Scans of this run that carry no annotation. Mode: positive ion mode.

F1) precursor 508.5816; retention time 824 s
mz	240.2710	256.2998	270.3068	274.2719	327.3570	390.4024	441.2978	442.3063	464.3612	465.3669	468.2384	484.1646	505.1757	506.4759	506.5142	506.5253	506.5618	508.5802
norm. int.	0.036	0.032	0.035	0.040	0.037	0.032	0.186	0.057	0.077	0.079	0.038	0.036	0.032	0.039	0.033	0.042	0.049	1.000

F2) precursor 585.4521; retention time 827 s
mz	136.1098	150.1243	158.9649	175.9521	226.9507	265.2731	283.2567	310.3061	313.9331	315.0096	315.2039	448.9383	472.9022	544.4612	582.6006	582.8896	583.4885	583.6010
norm. int.	0.175	0.612	0.323	0.186	0.189	0.204	0.216	0.231	0.237	0.180	0.178	0.349	0.189	0.186	0.201	0.198	1.000	0.266

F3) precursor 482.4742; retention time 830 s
mz	184.1699	186.1892	212.2026	240.2301	241.2341	242.2469	243.2494	244.2639	256.2561	370.3443	441.3012	443.3346	479.3371	480.2661	480.4147	480.5100	480.5485	482.4704
norm. int.	0.144	0.131	0.124	0.795	0.293	0.442	0.242	0.118	0.129	0.134	0.195	0.158	0.145	0.119	0.123	1.000	0.260	0.718

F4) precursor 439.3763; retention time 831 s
mz	135.0055	150.1352	167.9928	177.0465	185.1261	199.1517	243.2104	243.9373	259.1657	266.2851	286.9663	319.1555	322.8531	372.1656	395.1628	421.3580	437.3477	439.3741
norm. int.	0.047	0.047	0.034	0.040	0.036	0.044	0.035	0.032	0.040	0.031	0.033	0.030	0.047	0.068	0.035	0.034	0.107	1.000

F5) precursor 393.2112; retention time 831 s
mz	135.0217	137.0551	165.9759	166.9895	167.9912	168.9944	170.9795	226.9534	242.9343	244.8582	265.9572	267.0000	274.2617	306.8919	352.9768	390.2722	391.2912	393.2098
norm. int.	0.121	0.080	0.108	0.256	0.348	0.194	0.089	0.350	0.114	0.101	0.117	0.092	0.124	0.098	0.103	0.146	0.087	1.000

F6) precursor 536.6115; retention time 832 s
mz	129.9842	150.1255	172.1161	174.1166	226.0741	249.9953	256.2711	261.1335	282.3218	302.9034	418.3240	497.3796	533.3885	533.4504	534.3291	534.3896	534.5007	536.6088
norm. int.	0.133	0.121	0.129	0.129	0.113	0.111	0.115	0.135	0.111	0.111	0.139	0.170	0.121	0.143	0.113	0.129	0.166	1.000

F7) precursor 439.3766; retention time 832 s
mz	163.1445	174.0824	179.9660	184.1676	184.9771	210.2153	217.1918	307.8583	346.7933	352.3524	371.1602	395.3361	398.3636	436.9291	437.2338	437.3496	437.4016	439.3727
norm. int.	0.088	0.096	0.070	0.081	0.112	0.068	0.088	0.071	0.089	0.068	0.070	0.073	0.080	0.083	0.180	0.076	0.091	1.000

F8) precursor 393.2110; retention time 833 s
mz	128.9538	134.9985	140.0795	142.9394	149.0203	158.9621	166.9902	167.9927	218.9169	226.9516	256.9756	323.2751	355.1899	375.2741	380.1515	391.2477	391.3086	393.2095
norm. int.	0.064	0.077	0.085	0.071	0.088	0.065	0.075	0.275	0.068	0.188	0.077	0.085	0.065	0.087	0.065	0.081	0.078	1.000

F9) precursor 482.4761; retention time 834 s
mz	218.1078	240.2300	241.2327	242.2469	243.2446	252.2327	267.3089	310.3095	311.3127	312.3143	313.3271	439.3559	441.2936	479.2990	480.2980	480.4498	480.5390	482.4717
norm. int.	0.106	1.000	0.202	0.254	0.138	0.089	0.081	0.443	0.378	0.135	0.174	0.102	0.163	0.081	0.193	0.158	0.241	0.608

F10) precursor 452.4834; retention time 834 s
mz	123.1159	149.1394	167.9947	202.9811	228.2306	249.9197	256.2588	257.2628	284.2901	313.3225	327.3420	388.9678	407.3299	413.2956	449.3761	450.2655	450.3500	452.4817
norm. int.	0.105	0.088	0.084	0.093	0.186	0.089	0.251	0.088	0.140	0.089	0.099	0.084	0.088	0.096	0.083	0.101	0.179	1.000

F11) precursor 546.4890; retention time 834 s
mz	129.0555	150.1240	243.9411	246.1054	260.0699	283.2160	292.3143	298.3509	310.2794	311.9258	339.9854	420.3657	505.2913	543.5771	544.2812	544.3859	544.4966	546.4849
norm. int.	0.165	0.332	0.287	0.165	0.202	0.165	0.165	0.176	0.179	0.176	0.162	0.170	0.159	0.165	0.222	0.193	0.366	1.000

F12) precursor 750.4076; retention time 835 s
mz	116.0530	150.1288	217.1098	226.9533	474.9353	693.3419	694.3433	709.3795	710.3825	711.3808	712.3782	713.3770	736.0142	746.7490	746.8489	747.5759	748.6718	750.4090
norm. int.	0.061	0.118	0.080	0.066	0.056	0.066	0.072	1.000	0.792	0.408	0.192	0.092	0.052	0.054	0.058	0.051	0.075	0.066

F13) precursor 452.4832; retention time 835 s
mz	135.0013	145.1394	149.0278	169.9855	214.1542	228.2293	229.0555	256.2647	271.2871	313.1787	349.1213	394.3563	396.3467	407.3297	413.2637	433.3895	449.3681	452.4789
norm. int.	0.079	0.067	0.076	0.075	0.105	0.115	0.073	0.130	0.072	0.072	0.083	0.076	0.087	0.153	0.067	0.085	0.066	1.000

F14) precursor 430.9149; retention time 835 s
mz	133.1022	135.0033	149.0253	149.1250	158.9639	159.9650	166.9852	195.0584	197.9725	226.9508	227.9634	315.1471	321.2639	362.9201	373.8224	428.3318	429.1642	429.3182
norm. int.	0.131	0.107	0.105	0.079	0.216	0.119	0.123	0.113	0.091	1.000	0.081	0.115	0.125	0.079	0.139	0.123	0.091	0.145

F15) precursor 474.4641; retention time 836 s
mz	135.0027	174.1167	186.1294	200.9480	202.9614	270.9792	310.3088	310.9925	311.3126	336.9238	340.2426	359.8716	408.3344	431.3202	472.0149	472.3978	472.5062	474.4590
norm. int.	0.050	0.038	0.033	0.059	0.033	0.098	1.000	0.040	0.104	0.038	0.040	0.031	0.034	0.036	0.035	0.045	0.031	0.206

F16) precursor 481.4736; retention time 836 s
mz	167.9910	186.1882	212.2018	212.2421	214.2254	231.2538	240.2319	241.2334	242.2477	243.2458	280.3036	310.3102	436.3812	437.3712	438.3707	441.3144	479.3490	481.4726
norm. int.	0.074	0.071	0.187	0.113	0.071	0.075	0.499	0.316	0.279	0.106	0.070	0.156	0.084	0.081	0.094	0.096	0.149	1.000

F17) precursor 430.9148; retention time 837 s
mz	90.9742	134.9988	136.1180	158.9650	167.9964	184.8936	195.0643	226.9515	228.9624	265.9576	267.2054	295.9740	316.2012	345.3539	362.9215	372.1356	415.3870	429.2473
norm. int.	0.149	0.139	0.125	0.264	0.125	0.142	0.120	1.000	0.144	0.257	0.113	0.139	0.115	0.118	0.115	0.115	0.132	0.137

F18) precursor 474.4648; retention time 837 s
mz	116.0515	135.0024	174.1091	252.0517	270.9718	271.9828	310.3084	311.3125	337.8611	362.3341	432.2833	449.3307	471.3370	471.3893	472.1024	472.3265	472.3924	474.4612
norm. int.	0.099	0.200	0.130	0.104	0.209	0.112	1.000	0.172	0.104	0.115	0.110	0.108	0.146	0.121	0.183	0.174	0.229	0.729

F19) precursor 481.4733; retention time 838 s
mz	116.1039	185.1671	212.2017	240.2304	241.2313	242.2440	254.2874	255.2849	270.3083	280.2737	284.8065	296.2960	311.3153	312.3134	384.3783	464.3505	479.3540	481.4709
norm. int.	0.077	0.090	0.088	0.727	0.252	0.188	0.084	0.076	0.102	0.086	0.083	0.093	0.137	0.081	0.090	0.086	0.083	1.000

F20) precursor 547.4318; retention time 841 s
mz	116.0503	121.1018	159.0026	172.1151	196.1248	218.9881	231.2054	238.1996	316.1676	319.2166	501.4152	503.4287	544.4905	545.3792	545.4615	545.5138	545.5544	547.4316
norm. int.	0.307	0.302	0.357	0.618	0.312	0.332	0.286	0.337	0.292	0.352	0.317	0.387	0.357	0.643	0.457	0.427	0.447	1.000

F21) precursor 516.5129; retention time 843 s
mz	121.0623	136.1087	158.9599	196.1219	227.9486	234.1165	252.8706	270.9138	309.9857	469.3514	473.3828	477.3344	498.4974	513.4321	514.3079	514.3561	514.5287	516.5124
norm. int.	0.198	0.171	0.162	0.156	0.192	0.180	0.156	0.149	0.168	0.177	0.177	0.290	0.192	0.186	0.259	0.156	0.402	1.000

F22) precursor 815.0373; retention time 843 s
mz	150.1269	184.0742	200.9501	217.1042	226.9491	266.9549	270.9816	324.9131	341.9448	408.2504	527.3369	554.4619	580.9165	678.8916	701.3062	748.5131	812.6074	815.0332
norm. int.	1.000	0.176	0.153	0.138	0.147	0.147	0.217	0.167	0.151	0.145	0.141	0.184	0.159	0.163	0.161	0.207	0.192	0.529

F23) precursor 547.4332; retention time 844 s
mz	137.1159	150.1256	173.0733	177.1209	211.2008	283.2367	312.9607	323.2256	412.8475	427.4101	505.4421	516.2264	544.3838	544.4196	545.3557	545.4830	545.5536	547.4277
norm. int.	0.480	0.723	0.463	0.569	0.553	0.455	0.455	0.537	0.520	0.520	0.561	0.480	0.504	0.716	0.943	0.699	1.000	0.707

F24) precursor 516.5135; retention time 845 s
mz	90.9761	150.1282	158.9675	176.9886	199.1268	200.1448	209.1322	283.2770	292.2708	319.2557	355.3371	390.8591	474.3838	476.4450	477.3795	502.3308	513.4070	516.5119
norm. int.	0.116	0.148	0.135	0.126	0.137	0.122	0.116	0.122	0.137	0.113	0.126	0.120	0.135	0.118	0.135	0.116	0.131	1.000

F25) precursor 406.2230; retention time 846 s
mz	123.1240	124.0235	131.0007	132.9922	135.0049	166.9867	167.9924	168.9955	187.1574	250.1657	268.9879	270.9761	319.2342	349.1784	363.9307	404.2191	404.3347	406.2234
norm. int.	0.058	0.048	0.055	0.059	0.058	0.086	0.460	0.045	0.062	0.046	0.052	0.100	0.043	0.044	0.052	0.047	0.051	1.000

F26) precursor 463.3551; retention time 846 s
mz	136.0228	150.1310	156.0774	158.9676	173.1257	195.9519	200.9489	214.2487	226.9516	242.2851	359.3474	378.3462	393.2022	421.3546	460.3870	461.3315	461.3976	463.3514
norm. int.	0.158	0.231	0.149	0.234	0.176	0.173	0.167	0.280	0.325	0.176	0.152	0.149	0.179	0.207	0.216	1.000	0.307	0.912

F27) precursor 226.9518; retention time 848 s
mz	111.0812	114.9594	119.0820	133.1023	158.9635	167.0676	167.1396	167.1833	168.0775	185.1059	185.2102	197.0901	209.0917	223.1305
norm. int.	0.464	0.386	0.486	0.336	1.000	0.400	0.500	0.314	0.379	0.450	0.478	0.500	0.329	0.493

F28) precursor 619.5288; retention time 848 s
mz	128.0380	150.1282	174.0906	188.0951	203.1799	309.9505	413.9803	414.9487	417.2494	448.2299	540.0098	615.5616	616.4264	616.4679	616.5697	617.4724	617.5743	619.5259
norm. int.	0.177	1.000	0.195	0.189	0.198	0.189	0.442	0.180	0.259	0.195	0.235	0.186	0.180	0.203	0.465	0.276	0.453	0.363

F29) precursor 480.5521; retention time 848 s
mz	114.9188	150.1256	158.9648	177.1208	205.0993	240.2305	242.8384	309.9785	310.3079	311.3124	324.3177	439.1291	443.3374	453.3344	477.4616	478.4418	478.8934	480.5497
norm. int.	0.086	0.098	0.083	0.093	0.086	0.130	0.110	0.088	0.191	0.086	0.083	0.147	0.093	0.081	0.103	0.193	0.088	1.000

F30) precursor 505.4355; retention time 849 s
mz	136.1133	149.0133	184.8845	256.2586	256.2950	270.9694	280.2967	310.3122	324.3249	352.8874	437.8746	463.3542	464.3455	465.3683	467.3398	502.4284	503.4244	505.4329
norm. int.	0.041	0.044	0.043	0.041	0.041	0.044	0.041	0.041	0.042	0.041	0.041	0.148	0.044	0.078	0.042	0.062	0.089	1.000

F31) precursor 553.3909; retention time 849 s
mz	146.9554	150.1256	289.2434	298.2757	298.3464	299.3474	310.3166	313.1788	313.2116	369.1828	513.4069	550.5341	550.6284	551.3640	551.4380	551.5554	551.6331	553.3854
norm. int.	0.130	0.204	0.187	0.132	0.260	0.221	0.143	0.185	0.130	0.143	0.216	0.225	0.830	0.126	0.160	0.158	0.477	1.000

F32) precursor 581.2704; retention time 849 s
mz	116.0548	150.1248	163.1473	172.1136	224.1454	226.9481	229.1279	237.0612	244.1645	362.9157	447.8887	536.5714	540.4257	578.4721	578.5599	579.4535	579.5856	581.2692
norm. int.	0.163	0.255	0.184	0.601	0.144	0.247	0.160	0.171	0.184	0.152	0.218	0.333	0.218	0.336	0.304	0.186	0.226	1.000

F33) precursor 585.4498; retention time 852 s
mz	102.1040	133.1001	135.0034	150.1216	161.1074	187.1438	254.2841	321.0075	529.3875	544.5320	546.4633	553.4095	570.4305	582.5876	582.6495	583.2903	583.4469	585.4478
norm. int.	0.071	0.064	0.133	0.122	0.075	0.083	0.075	0.071	0.177	0.065	0.070	0.072	0.075	0.078	0.087	0.084	0.102	1.000

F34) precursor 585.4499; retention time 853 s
mz	150.1268	156.1346	186.9043	193.1566	265.9544	313.8874	484.4059	529.3840	530.3898	537.5714	543.4588	544.5404	545.4712	582.5133	582.6039	583.4550	583.4881	585.4485
norm. int.	0.279	0.062	0.063	0.079	0.069	0.074	0.076	0.108	0.095	0.092	0.085	0.080	0.096	0.089	0.084	0.092	0.081	1.000

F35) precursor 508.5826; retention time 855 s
mz	89.9406	201.1566	256.2602	257.2664	266.2854	270.3191	284.2977	324.9022	383.0758	452.2079	465.5088	469.3472	490.5220	505.4244	505.4555	506.4722	506.5235	508.5799
norm. int.	0.035	0.042	0.066	0.033	0.056	0.038	0.070	0.037	0.036	0.036	0.034	0.050	0.036	0.035	0.035	0.089	0.036	1.000

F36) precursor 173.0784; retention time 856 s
mz	129.0579	135.1006	154.0698	156.1370	158.0952	159.0927	160.0984	171.0968	173.0789
norm. int.	0.067	0.054	0.079	0.046	0.051	0.056	0.137	0.063	1.000

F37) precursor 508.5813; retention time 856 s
mz	129.9843	161.0189	165.0722	241.2035	270.9890	296.2957	306.8922	306.9340	464.5215	465.3712	469.3408	471.1205	505.3564	505.4546	505.5201	506.4289	506.4779	508.5796
norm. int.	0.044	0.047	0.049	0.051	0.058	0.049	0.046	0.050	0.047	0.088	0.077	0.051	0.058	0.103	0.131	0.051	0.049	1.000

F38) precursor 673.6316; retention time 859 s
mz	136.1102	150.1268	173.0816	174.0789	200.9478	244.9799	311.2939	335.2065	371.3640	411.9218	414.2355	469.9262	472.8901	477.3790	607.5638	670.6090	671.6282	673.6245
norm. int.	0.257	1.000	0.400	0.274	0.150	0.141	0.148	0.150	0.141	0.138	0.141	0.141	0.150	0.167	0.171	0.171	0.214	0.381

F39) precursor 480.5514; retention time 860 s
mz	105.0713	131.0849	156.1383	172.1110	199.1784	217.1012	217.1938	240.2294	242.2495	258.2793	364.8689	441.2992	477.2573	477.5008	478.2651	478.3903	478.4372	480.5507
norm. int.	0.158	0.120	0.218	0.124	0.511	0.113	0.248	0.117	0.122	0.107	0.109	0.109	0.124	0.117	0.126	0.120	0.158	1.000

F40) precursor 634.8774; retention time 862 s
mz	136.1119	150.1280	151.1314	164.1530	226.9502	275.1758	313.2952	337.2649	362.9266	398.2473	401.2475	430.9147	597.5151	631.4519	632.4664	632.5015	632.5593	632.6141
norm. int.	0.067	1.000	0.347	0.064	0.112	0.073	0.070	0.065	0.149	0.177	0.084	0.144	0.071	0.099	0.131	0.134	0.170	0.099

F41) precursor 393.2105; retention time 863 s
mz	90.9836	129.9866	151.1246	158.9572	173.0758	226.9493	228.2310	265.9606	302.1758	337.3159	348.0438	349.2330	354.9878	391.1577	391.2403	391.2994	391.3309	393.2078
norm. int.	0.047	0.063	0.051	0.060	0.073	0.062	0.048	0.060	0.040	0.045	0.067	0.060	0.050	0.051	0.052	0.043	0.063	1.000

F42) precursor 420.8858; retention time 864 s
mz	136.0256	158.9643	167.9930	168.9913	169.9899	170.9952	184.8852	191.9908	216.9219	218.9209	226.9514	227.9523	241.1880	255.9367	265.9637	292.9069	405.3437	419.3220
norm. int.	0.110	0.129	1.000	0.127	0.155	0.134	0.119	0.114	0.333	0.197	0.239	0.208	0.121	0.125	0.121	0.110	0.127	0.114

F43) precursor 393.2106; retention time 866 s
mz	120.9900	138.1105	197.9747	200.9535	211.1314	217.1042	223.0712	226.9461	237.1195	256.2810	265.9608	269.8633	284.2961	350.1227	384.6630	391.1819	391.2564	393.2082
norm. int.	0.071	0.090	0.067	0.107	0.075	0.076	0.109	0.047	0.050	0.082	0.054	0.076	0.096	0.085	0.109	0.076	0.059	1.000

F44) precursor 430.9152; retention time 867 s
mz	136.1157	150.1291	152.0141	158.9635	161.0570	167.9950	172.1111	226.9510	227.9545	246.0435	252.8738	359.2041	393.0852	428.2335	428.3169	429.2373	429.3122	429.3217
norm. int.	0.078	0.091	0.094	0.254	0.065	0.061	0.080	1.000	0.116	0.106	0.058	0.054	0.055	0.057	0.078	0.059	0.061	0.091

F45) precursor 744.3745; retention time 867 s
mz	150.1264	151.1320	172.1196	200.9536	210.0955	212.1078	270.9681	326.0709	352.1710	384.1446	474.9449	605.5400	676.8625	741.5527	741.5822	742.5783	742.7010	744.3704
norm. int.	0.738	0.215	0.161	0.190	0.225	0.458	0.168	0.203	0.219	0.775	0.155	0.157	0.164	0.157	0.168	0.198	0.172	1.000

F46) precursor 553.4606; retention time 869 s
mz	135.1005	226.9494	282.2895	298.3506	299.2940	299.3388	352.8925	357.2941	475.3158	487.4810	512.2592	513.4056	550.5248	550.6249	551.3555	551.4453	551.6270	553.4579
norm. int.	0.053	0.069	0.048	0.079	0.056	0.050	0.111	0.051	0.051	0.051	0.052	0.091	0.055	0.470	0.051	0.100	0.503	1.000

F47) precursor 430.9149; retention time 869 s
mz	119.0842	158.9643	167.9924	172.1189	217.0836	226.9516	227.9545	227.9756	228.9512	294.9339	332.6608	343.0164	344.9580	362.2430	362.9251	364.2533	429.2346	429.2944
norm. int.	0.098	0.401	0.081	0.096	0.081	1.000	0.100	0.071	0.098	0.140	0.071	0.088	0.106	0.109	0.127	0.088	0.098	0.086

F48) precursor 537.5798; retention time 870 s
mz	95.0876	102.0879	129.9844	135.0104	267.2054	282.2863	284.2957	285.2989	340.3495	401.9336	422.9248	453.7924	492.5543	496.3934	535.3199	535.6140	535.6462	537.5825
norm. int.	0.091	0.095	0.092	0.098	0.118	0.162	0.249	0.082	0.149	0.098	0.097	0.083	0.146	0.091	0.089	0.088	0.101	1.000

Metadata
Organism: Streptococcus pneumoniae
Acquired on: maXis
Sample: material: biofilm extract
Data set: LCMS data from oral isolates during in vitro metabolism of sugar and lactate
